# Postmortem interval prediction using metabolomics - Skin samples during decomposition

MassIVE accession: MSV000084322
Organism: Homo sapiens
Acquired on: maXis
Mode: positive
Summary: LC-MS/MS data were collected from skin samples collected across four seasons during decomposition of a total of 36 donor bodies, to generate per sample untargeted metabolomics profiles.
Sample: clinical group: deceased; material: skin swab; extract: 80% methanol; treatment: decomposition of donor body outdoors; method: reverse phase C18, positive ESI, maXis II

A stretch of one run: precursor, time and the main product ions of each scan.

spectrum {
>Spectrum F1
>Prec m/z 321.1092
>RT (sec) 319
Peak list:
149.092:290, 171.037:246, 179.071:188, 183.100:155, 192.077:266, 205.068:169
209.119:261, 209.136:251, 215.024:261, 223.125:285, 231.084:208, 232.079:208
233.038:382, 237.058:184, 242.172:217, 243.101:203, 243.213:116, 245.181:275
259.134:164, 259.201:222, 273.133:164, 283.266:145, 285.151:227, 293.182:164
301.285:193, 303.042:222, 316.872:121, 318.868:121, 319.138:304, 319.186:208
319.227:478, 319.309:1000
}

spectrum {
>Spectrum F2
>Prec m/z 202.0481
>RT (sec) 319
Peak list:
95.080:131, 202.050:1000
}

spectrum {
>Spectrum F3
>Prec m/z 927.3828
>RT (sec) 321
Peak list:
105.065:34, 107.051:38, 133.086:37, 165.031:38, 167.028:39, 171.115:57
205.101:36, 293.032:38, 305.176:49, 365.221:35, 391.236:35, 425.199:56
427.266:35, 507.216:45, 507.245:64, 511.255:38, 567.210:93, 567.253:58
585.248:54, 613.319:35, 627.296:62, 687.300:50, 716.299:35, 747.322:75
791.994:38, 807.335:54, 809.368:40, 867.350:137, 868.339:36, 868.356:55
891.561:41, 922.937:75, 923.020:284, 924.018:217, 925.353:73, 927.378:1000
}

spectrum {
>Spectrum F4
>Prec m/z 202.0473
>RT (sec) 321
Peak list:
162.042:123, 202.049:1000
}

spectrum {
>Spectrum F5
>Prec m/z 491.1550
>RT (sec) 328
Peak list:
79.083:39, 105.034:433, 106.039:43, 149.060:463, 150.063:108, 160.991:354
173.138:39, 179.000:114, 180.001:45, 189.115:41, 197.011:125, 215.028:119
221.153:36, 249.034:38, 267.032:47, 267.059:128, 285.057:102, 334.017:40
334.099:1000, 335.093:104, 345.066:102, 363.079:45, 371.067:348, 374.043:46
374.096:51, 389.094:75, 390.093:46, 397.022:37, 417.186:37, 457.117:35
475.030:40, 475.104:513, 475.349:39, 476.115:243, 476.242:34, 489.250:50
}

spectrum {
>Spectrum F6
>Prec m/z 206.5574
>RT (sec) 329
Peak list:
105.036:1000, 160.993:155, 165.087:175, 195.945:113, 196.998:133
}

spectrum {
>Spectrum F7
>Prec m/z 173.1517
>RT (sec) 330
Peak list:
90.906:288, 103.077:204, 130.065:191, 155.148:107, 173.151:1000
}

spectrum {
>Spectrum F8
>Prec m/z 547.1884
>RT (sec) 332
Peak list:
233.080:121, 337.105:1000, 338.105:171, 339.103:24, 405.012:22, 545.167:33
545.304:34, 545.346:34
}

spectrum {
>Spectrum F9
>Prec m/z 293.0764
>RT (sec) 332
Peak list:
127.121:75, 139.083:98, 145.020:61, 149.041:181, 149.062:96, 151.113:154
182.965:93, 207.101:87, 237.117:87, 247.079:61, 247.133:64, 275.193:183
277.207:59, 277.231:80, 283.201:45, 291.191:155, 293.076:1000
}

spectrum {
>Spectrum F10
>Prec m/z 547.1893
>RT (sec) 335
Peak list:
127.105:23, 233.078:200, 337.009:31, 337.105:1000, 337.197:23, 338.007:24
338.106:151, 339.120:31, 529.337:21, 545.267:21, 545.333:52
}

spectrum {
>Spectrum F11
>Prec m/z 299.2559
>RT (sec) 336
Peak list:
82.075:521, 95.092:364, 105.072:529, 106.042:463, 109.101:438, 111.087:529
133.095:603, 141.133:446, 142.131:446, 149.137:545, 153.121:438, 162.090:405
164.077:554, 165.098:884, 166.126:421, 173.090:496, 185.132:330, 189.119:330
193.107:496, 193.154:545, 197.133:504, 206.186:372, 227.174:339, 228.229:446
233.076:314, 235.209:397, 246.206:330, 253.266:950, 263.235:876, 275.082:372
277.263:653, 279.224:1000, 281.209:355, 281.249:339, 295.166:421, 297.245:785
}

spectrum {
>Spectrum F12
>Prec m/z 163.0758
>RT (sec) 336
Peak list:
105.033:344, 163.079:1000
}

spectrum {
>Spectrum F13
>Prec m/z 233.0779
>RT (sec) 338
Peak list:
100.998:13, 101.021:147, 101.992:6, 102.026:11, 103.032:12, 105.021:12
123.070:10, 157.079:16, 158.055:8, 158.070:10, 158.095:11, 179.102:10
197.001:7, 203.001:10, 215.130:10, 233.077:1000
}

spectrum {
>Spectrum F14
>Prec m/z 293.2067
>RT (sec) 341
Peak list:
91.052:278, 97.094:639, 102.890:227, 153.091:567, 171.103:598, 177.132:392
182.038:588, 189.103:124, 197.156:505, 209.119:422, 228.143:608, 231.136:660
241.171:371, 247.196:608, 249.185:433, 253.101:495, 253.147:1000, 254.118:392
259.164:722, 261.225:526, 264.086:381, 265.215:536, 267.059:526, 267.222:412
274.197:505, 275.148:361, 275.210:340, 277.185:577, 277.215:330, 285.068:485
291.186:691
}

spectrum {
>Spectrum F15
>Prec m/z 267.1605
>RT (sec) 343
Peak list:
97.094:872, 109.065:854, 125.096:1000, 135.113:854, 155.103:1000, 167.104:854
171.111:763, 177.108:1000, 181.127:890, 213.071:654, 239.056:364, 240.226:982
248.155:273, 251.169:800, 262.091:963, 265.145:890, 265.263:709
}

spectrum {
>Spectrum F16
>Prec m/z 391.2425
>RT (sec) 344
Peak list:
105.032:42, 163.021:42, 163.069:63, 169.077:28, 175.861:35, 177.050:32
179.142:31, 205.114:27, 209.133:24, 215.182:20, 217.086:50, 221.980:31
233.079:74, 239.131:27, 257.111:21, 273.072:23, 276.131:24, 303.227:40
341.079:38, 357.230:14, 358.256:35, 371.228:21, 375.256:33, 389.201:25
389.326:22, 391.240:1000
}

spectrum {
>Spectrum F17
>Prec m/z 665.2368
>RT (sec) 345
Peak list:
337.104:685, 338.107:155, 351.119:1000, 352.121:215, 353.123:39, 663.425:29
}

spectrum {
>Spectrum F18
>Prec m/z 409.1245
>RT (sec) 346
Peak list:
97.105:65, 111.079:68, 113.917:41, 149.059:61, 169.124:38, 173.133:87
175.027:60, 177.116:57, 209.125:71, 217.091:60, 231.168:56, 235.170:70
245.051:43, 269.139:62, 294.208:85, 295.128:57, 295.204:69, 297.186:85
305.133:38, 311.226:68, 312.206:42, 339.055:42, 340.261:57, 347.234:70
350.199:55, 357.163:66, 371.171:61, 377.205:50, 391.237:57, 392.250:71
393.267:70, 403.249:42, 407.149:131, 407.185:45, 407.249:97, 409.131:1000
}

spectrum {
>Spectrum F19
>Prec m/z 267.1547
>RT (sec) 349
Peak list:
98.986:1000, 133.101:221, 135.074:208, 155.026:460, 161.086:187, 165.127:204
191.136:191, 191.170:213, 193.164:204, 197.010:119, 205.188:179, 211.081:213
211.121:204, 229.111:140, 239.146:191, 245.047:119, 249.170:268, 249.215:162
263.081:162
}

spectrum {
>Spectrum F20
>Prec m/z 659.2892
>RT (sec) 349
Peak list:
289.117:27, 337.023:21, 337.104:214, 338.102:45, 345.178:1000, 346.184:199
}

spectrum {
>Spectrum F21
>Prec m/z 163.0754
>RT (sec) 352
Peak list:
105.013:36, 105.035:247, 106.915:18, 163.078:1000
}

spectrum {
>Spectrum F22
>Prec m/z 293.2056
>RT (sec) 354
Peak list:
99.043:94, 113.041:65, 149.062:63, 173.138:137, 182.051:51, 189.108:103
193.125:47, 205.093:56, 217.147:101, 237.159:85, 238.965:47, 246.098:91
249.218:82, 264.190:51, 274.216:49, 275.205:160, 277.120:71, 291.159:99
291.181:76, 293.207:1000
}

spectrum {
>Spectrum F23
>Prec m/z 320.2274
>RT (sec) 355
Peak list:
105.032:124, 149.052:329, 170.092:84, 179.099:179, 195.084:199, 203.138:185
285.067:116, 285.102:127, 301.149:171, 301.168:142, 301.207:304, 302.179:93
302.217:538, 302.299:46, 303.205:90, 320.224:1000
}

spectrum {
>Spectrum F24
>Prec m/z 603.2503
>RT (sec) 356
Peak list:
227.132:38, 243.785:21, 259.084:30, 261.109:1000, 262.113:126, 263.108:28
263.135:28, 265.131:22, 365.012:33, 365.135:962, 366.079:39, 366.138:180
367.131:40, 585.349:23, 601.375:27
}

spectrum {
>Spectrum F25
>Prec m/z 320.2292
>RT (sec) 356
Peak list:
105.016:144, 173.123:586, 259.204:423, 271.135:471, 291.190:615, 301.205:384
311.224:442, 318.258:481, 320.233:1000
}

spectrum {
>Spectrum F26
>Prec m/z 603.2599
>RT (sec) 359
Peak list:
109.033:21, 163.076:23, 173.023:22, 189.047:23, 261.110:1000, 262.112:121
276.066:23, 337.113:65, 361.287:22, 364.992:29, 365.137:945, 366.071:47
366.142:140, 367.144:92, 382.285:21, 419.184:23, 425.329:43, 425.363:26
584.363:24, 593.313:22
}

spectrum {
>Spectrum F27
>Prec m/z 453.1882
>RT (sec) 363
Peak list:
113.090:38, 171.095:30, 173.112:38, 181.007:28, 187.116:33, 189.112:32
193.110:30, 193.144:29, 215.129:35, 219.182:30, 224.950:31, 258.209:46
263.158:42, 267.203:39, 279.207:46, 282.310:31, 285.183:27, 289.037:31
293.168:45, 301.210:38, 307.177:41, 317.130:30, 317.185:53, 331.113:55
331.161:47, 332.152:40, 335.210:35, 339.220:41, 357.135:40, 389.287:40
432.238:32, 437.311:45, 451.252:29, 451.305:89, 451.345:41, 453.189:1000
}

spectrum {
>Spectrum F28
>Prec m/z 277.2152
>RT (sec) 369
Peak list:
81.029:221, 95.053:166, 95.086:391, 105.068:136, 125.121:188, 129.053:81
139.101:284, 149.017:207, 151.110:89, 161.119:314, 165.127:148, 175.118:184
181.092:103, 191.154:162, 215.018:207, 221.149:122, 230.148:170, 231.225:159
249.204:181, 259.163:184, 277.213:1000
}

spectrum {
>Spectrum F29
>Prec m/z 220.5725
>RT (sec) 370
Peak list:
95.071:70, 105.032:747, 109.101:59, 148.984:79, 158.966:41, 162.998:95
163.033:178, 163.073:1000, 163.160:29, 164.085:37, 182.977:77, 197.016:138
198.006:77, 209.070:98, 212.996:88, 215.024:135
}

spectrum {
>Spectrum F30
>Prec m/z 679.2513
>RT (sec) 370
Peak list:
337.106:310, 338.107:46, 365.040:28, 365.134:1000, 366.140:217
}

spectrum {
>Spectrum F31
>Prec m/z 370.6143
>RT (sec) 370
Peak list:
104.985:43, 105.015:69, 105.035:493, 106.045:54, 121.103:49, 153.096:67
163.009:42, 163.075:1000, 164.070:112, 164.090:78, 165.079:111, 165.169:47
168.012:27, 193.000:59, 194.971:33, 212.972:27, 212.989:34, 237.994:55
242.131:50, 253.220:24, 271.032:47, 295.049:29, 297.089:38, 311.026:38
317.020:51, 318.026:53, 327.017:39, 335.268:29, 337.033:40, 351.293:46
353.212:44, 353.282:91, 355.307:48, 368.093:40, 368.141:94
}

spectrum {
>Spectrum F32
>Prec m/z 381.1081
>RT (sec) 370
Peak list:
105.020:385, 127.074:628, 177.120:436, 241.174:628, 269.040:410, 315.273:538
317.216:449, 334.009:449, 341.168:321, 341.210:436, 362.322:628, 379.128:603
379.209:551, 379.295:1000
}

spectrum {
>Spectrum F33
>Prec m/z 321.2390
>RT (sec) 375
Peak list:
109.095:61, 125.127:15, 135.121:48, 153.086:51, 263.228:41, 264.229:69
266.126:61, 275.121:30, 275.147:51, 283.262:33, 285.129:22, 293.164:27
297.109:26, 298.118:36, 303.200:11, 303.234:85, 317.087:12, 319.230:44
321.236:1000
}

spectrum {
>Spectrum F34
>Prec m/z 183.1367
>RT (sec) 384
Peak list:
83.087:102, 121.085:96, 123.160:114, 127.077:84, 166.098:75, 183.134:1000
}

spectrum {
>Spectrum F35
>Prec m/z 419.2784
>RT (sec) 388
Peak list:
85.096:86, 97.100:134, 113.135:86, 121.051:86, 127.918:107, 134.091:104
135.115:77, 163.077:1000, 164.081:231, 188.106:99, 223.059:75, 227.111:83
230.169:69, 233.147:78, 239.143:89, 275.207:112, 283.167:67, 287.147:80
293.087:115, 303.118:69, 319.705:108, 329.183:96, 330.176:78, 334.176:67
375.154:69, 393.194:85, 399.237:69, 399.284:81, 401.166:85, 410.144:73
415.257:91, 417.188:72, 417.217:96, 417.385:65
}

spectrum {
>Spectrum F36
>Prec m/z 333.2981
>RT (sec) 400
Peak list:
85.093:103, 85.103:88, 89.063:175, 99.110:125, 127.148:177, 128.155:68
133.086:257, 134.091:95, 149.054:226, 150.016:89, 150.055:204, 151.057:107
151.097:1000, 152.096:56, 171.119:88, 227.231:72, 232.979:41, 240.266:99
260.130:51, 271.252:105, 299.184:78, 313.208:95, 314.154:74, 315.208:78
}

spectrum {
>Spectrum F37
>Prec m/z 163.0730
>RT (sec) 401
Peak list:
103.062:217, 105.033:1000, 106.014:728
}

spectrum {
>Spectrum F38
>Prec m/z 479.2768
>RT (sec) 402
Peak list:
133.075:43, 136.994:117, 138.002:46, 172.999:44, 175.017:79, 183.179:40
191.012:189, 192.017:48, 193.055:85, 200.975:51, 219.002:899, 220.009:117
221.147:64, 237.018:85, 247.079:35, 249.129:134, 275.057:97, 283.175:88
293.081:123, 295.231:33, 315.288:44, 329.144:43, 349.137:450, 350.072:41
350.142:70, 405.150:41, 405.200:227, 406.203:71, 407.204:42, 423.206:208
424.220:61, 465.284:35, 465.377:425, 476.800:40, 477.286:57, 479.278:1000
}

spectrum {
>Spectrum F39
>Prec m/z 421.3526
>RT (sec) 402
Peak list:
89.047:107, 89.059:81, 112.115:79, 133.089:630, 136.093:100, 151.099:79
162.978:120, 171.123:103, 173.076:72, 177.099:74, 180.993:415, 181.192:72
183.206:171, 198.999:101, 221.139:126, 221.164:91, 236.987:84, 237.036:87
239.065:111, 239.152:1000, 240.150:305, 255.037:72, 263.180:88, 271.268:100
279.202:74, 289.153:79, 295.220:81, 311.128:108, 315.281:103, 333.079:92
333.191:88, 349.175:127, 353.190:85, 357.285:78, 367.191:110, 375.204:106
}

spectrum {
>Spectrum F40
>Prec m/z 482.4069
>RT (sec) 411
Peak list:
89.047:40, 89.058:34, 90.060:38, 109.106:51, 133.065:29, 133.086:373
136.124:33, 155.090:46, 159.090:36, 159.102:30, 165.133:32, 177.111:173
178.118:30, 187.153:42, 195.119:32, 196.124:29, 221.149:34, 227.228:32
239.125:38, 276.121:30, 283.174:490, 284.166:56, 315.269:34, 316.289:32
349.313:39, 370.323:44, 401.299:31, 407.182:36, 421.346:34, 430.302:32
461.304:43, 465.381:1000, 466.376:321, 480.282:59, 480.343:46, 482.412:696
}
